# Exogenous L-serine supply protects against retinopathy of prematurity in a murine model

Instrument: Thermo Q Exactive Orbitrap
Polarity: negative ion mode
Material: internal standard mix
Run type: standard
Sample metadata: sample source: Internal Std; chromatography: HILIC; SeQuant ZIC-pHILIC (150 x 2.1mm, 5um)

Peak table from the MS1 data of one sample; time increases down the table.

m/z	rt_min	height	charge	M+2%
158.0346	16.80	8.4e3	-	-
142.0397	16.80	8.1e3	-	-
229.0832	16.80	7.9e3	-	-
88.8887	16.80	7.6e3	-	-
250.8744	16.80	6.8e3	-	-
80.9640	16.82	3.8e4	-	-
150.0659	16.82	3.3e4	-	-
123.0551	16.82	3.0e4	-	-
290.8416	16.82	2.6e4	-	-
189.0770	16.82	2.5e4	-	-
202.0722	16.82	2.4e4	-	-
544.7359	16.82	2.1e4	-	-
338.8863	16.82	2.0e4	-	-
271.8576	16.82	1.8e4	-	-
213.0882	16.82	1.6e4	-	-
184.0616	16.82	1.3e4	-	-
173.0820	16.82	1.3e4	-	-
380.8317	16.82	1.3e4	-	-
550.8003	16.82	1.3e4	-	-
228.0881	16.82	1.2e4	-	-
160.0615	16.82	1.2e4	-	-
209.0292	16.82	1.1e4	-	-
161.0820	16.82	1.0e4	-	-
135.0663	16.82	9.1e3	-	-
205.0713	16.82	8.3e3	-	-
185.0456	16.82	7.9e3	-	-
322.8472	16.82	7.9e3	-	-
293.1785	16.82	7.7e3	-	-
260.9091	16.82	7.5e3	-	-
198.9531	16.82	7.4e3	-	-
127.0501	16.82	7.4e3	-	-
240.0880	16.82	6.8e3	-	-
149.0456	16.84	3.0e4	-	-
138.0660	16.84	1.7e4	-	-
214.0723	16.84	1.7e4	-	-
201.0769	16.84	1.6e4	-	-
146.0710	16.84	1.5e4	-	-
106.0598	16.84	1.4e4	-	-
176.9346	16.84	1.3e4	-	-
185.0819	16.84	1.2e4	-	-
152.0453	16.84	1.2e4	-	-
156.9350	16.84	1.1e4	-	-
96.0554	16.84	1.0e4	-	-
200.0566	16.84	1.0e4	-	-
135.0550	16.84	1.0e4	-	-
472.7938	16.84	9.9e3	-	-
75.0075	16.84	8.6e3	-	-
149.0078	16.84	8.0e3	-	-
254.8807	16.84	7.9e3	-	-
148.0616	16.84	7.8e3	-	-
138.0296	16.84	7.7e3	-	-
158.0710	16.84	7.2e3	-	-
248.0789	16.84	6.8e3	-	-
176.0565	16.84	6.6e3	-	-
213.0111	16.84	6.2e3	-	-
108.0191	16.86	3.1e4	-	-
107.0238	16.86	2.7e4	-	-
187.0613	16.86	2.7e4	-	-
95.0238	16.86	2.6e4	-	-
68.0129	16.86	2.4e4	-	-
236.9016	16.86	2.2e4	-	-
173.0456	16.86	1.7e4	-	-
158.0459	16.86	1.6e4	-	-
162.0772	16.86	1.0e4	-	-
246.9490	16.86	9.9e3	-	-
179.0562	16.86	9.5e3	-	-
221.8097	16.86	9.3e3	-	-
100.6548	16.86	9.0e3	-	-
450.8119	16.86	8.9e3	-	-
143.0350	16.86	8.4e3	-	-
191.0561	16.86	8.4e3	-	-
426.8882	16.86	7.6e3	-	-
174.9876	16.86	6.8e3	-	-
79.0290	16.86	6.5e3	-	-
252.9137	16.89	4.2e4	-	-
378.8429	16.89	2.3e4	-	-
314.8793	16.89	1.9e4	-	-
279.8507	16.89	1.5e4	-	-
195.9125	16.89	9.7e3	-	-
348.9016	16.89	8.9e3	-	-
278.8447	16.89	7.5e3	-	-
265.8716	16.89	7.3e3	-	-
271.8636	16.91	3.9e4	-	-
175.9452	16.91	3.5e4	-	-
254.9124	16.91	3.4e4	-	-
253.9227	16.91	3.2e4	-	-
348.9113	16.91	2.5e4	-	-
198.9821	16.91	2.0e4	-	-
236.9094	16.91	2.0e4	-	-
176.9425	16.91	1.9e4	-	-
258.9492	16.91	1.9e4	-	-
270.9246	16.91	1.8e4	-	-
335.9013	16.91	1.8e4	-	-
400.8247	16.91	1.4e4	-	-
390.8675	16.91	9.5e3	-	-
408.8783	16.91	8.9e3	-	-
270.9339	16.91	8.8e3	-	-
194.9452	16.91	8.5e3	-	-
187.8652	16.91	6.2e3	-	-
235.9123	16.93	3.3e4	-	-
294.8796	16.93	2.1e4	-	-
176.9499	16.93	1.0e4	-	-
163.0236	16.93	6.4e3	-	-
273.8902	16.95	3.7e4	-	-
139.0057	16.95	2.8e4	-	-
406.9015	16.95	1.9e4	-	-
258.9201	16.95	1.1e4	-	-
348.9339	16.95	7.1e3	-	-
81.0446	16.98	3.9e4	-	-
117.0192	16.98	1.7e4	-	-
97.0395	16.98	1.4e4	-	-
474.8416	16.98	1.3e4	-	-
111.0187	16.98	1.3e4	-	-
108.0554	16.98	1.2e4	-	-
113.0343	16.98	1.1e4	-	-
232.0828	16.98	9.6e3	-	-
127.0499	16.98	8.5e3	-	-
199.0725	16.98	8.3e3	-	-
84.0191	16.98	8.0e3	-	-
372.8568	16.98	7.9e3	-	-
300.9671	16.98	7.4e3	-	-
171.1377	16.98	6.7e3	-	-
254.9274	16.98	6.4e3	-	-
128.0340	17.00	8.9e3	-	-
211.0726	17.00	8.8e3	-	-
276.9306	17.00	8.3e3	-	-
485.1331	17.02	4.1e4	-	-
499.1489	17.02	3.7e4	-	-
513.1643	17.02	3.2e4	-	-
396.8643	17.02	1.5e4	1	-
471.1174	17.02	1.5e4	-	-
414.8748	17.02	1.1e4	-	-
255.8794	17.02	8.1e3	-	-
351.8676	17.02	7.2e3	-	-
94.9956	17.04	3.5e4	-	-
172.9155	17.04	2.2e4	-	-
118.9922	17.04	1.4e4	-	-
267.0712	17.04	1.0e4	-	-
402.8136	17.04	1.0e4	-	-
73.0283	17.04	8.3e3	-	-
84.4556	17.04	8.3e3	-	-
241.0833	17.04	7.3e3	-	-
151.0500	17.04	6.5e3	-	-
208.9334	17.07	3.1e4	-	-
121.0282	17.07	1.4e4	-	-
147.0301	17.07	9.2e3	-	-
139.0499	17.07	8.2e3	-	-
78.3649	17.07	8.0e3	-	-
890.2824	17.07	7.6e3	-	-
577.1260	17.07	6.7e3	-	-
176.0453	17.07	6.4e3	-	-
563.1102	17.07	6.4e3	-	-
119.0395	17.11	1.4e4	-	-
124.0060	17.14	6.6e3	-	-
176.9279	17.16	1.7e4	-	-
339.8550	17.16	9.2e3	-	-
216.9205	17.16	7.3e3	-	-
146.0445	17.18	1.2e4	-	-
154.9817	17.18	1.2e4	-	-
172.9144	17.20	1.9e4	-	-
178.0609	17.20	8.7e3	-	-
317.8730	17.25	3.0e4	-	-
237.9066	17.25	9.6e3	-	-
321.1001	17.25	6.7e3	-	-
183.9987	17.27	1.6e4	-	-
172.9985	17.30	2.5e4	-	-
161.0457	17.30	1.2e4	-	-
216.9205	17.30	9.1e3	-	-
210.9305	17.32	1.1e4	-	-
316.9268	17.34	8.1e3	-	-
147.0106	17.34	6.6e3	-	-
118.9921	17.36	1.5e4	-	-
172.9154	17.39	3.0e4	-	-
154.9109	17.39	1.6e4	-	-
175.0235	17.39	9.2e3	-	-
136.9352	17.41	1.7e4	-	-
167.9857	17.41	6.7e3	-	-
119.0387	17.43	1.5e4	-	-
216.9207	17.46	1.1e4	-	-
94.9956	17.53	4.1e4	-	-
117.0192	17.55	9.0e3	-	-
155.0350	17.55	7.1e3	-	-
146.0540	17.55	6.7e3	-	-
121.0198	17.55	6.5e3	-	-
136.9352	17.57	2.0e4	-	-
161.0457	17.57	1.5e4	-	-
173.0820	17.57	1.2e4	-	-
166.0609	17.57	1.1e4	-	-
179.0563	17.57	8.8e3	-	-
230.1036	17.57	7.2e3	-	-
150.0295	17.57	6.3e3	-	-
172.9983	17.59	2.8e4	-	-
172.0504	17.59	6.7e3	-	-
288.9080	17.59	6.4e3	-	-
220.0828	17.59	6.3e3	-	-
164.0340	17.62	7.4e3	-	-
255.0990	17.64	7.3e3	-	-
237.0883	17.64	6.5e3	-	-
94.9957	17.66	4.1e4	-	-
172.9970	17.66	2.3e4	-	-
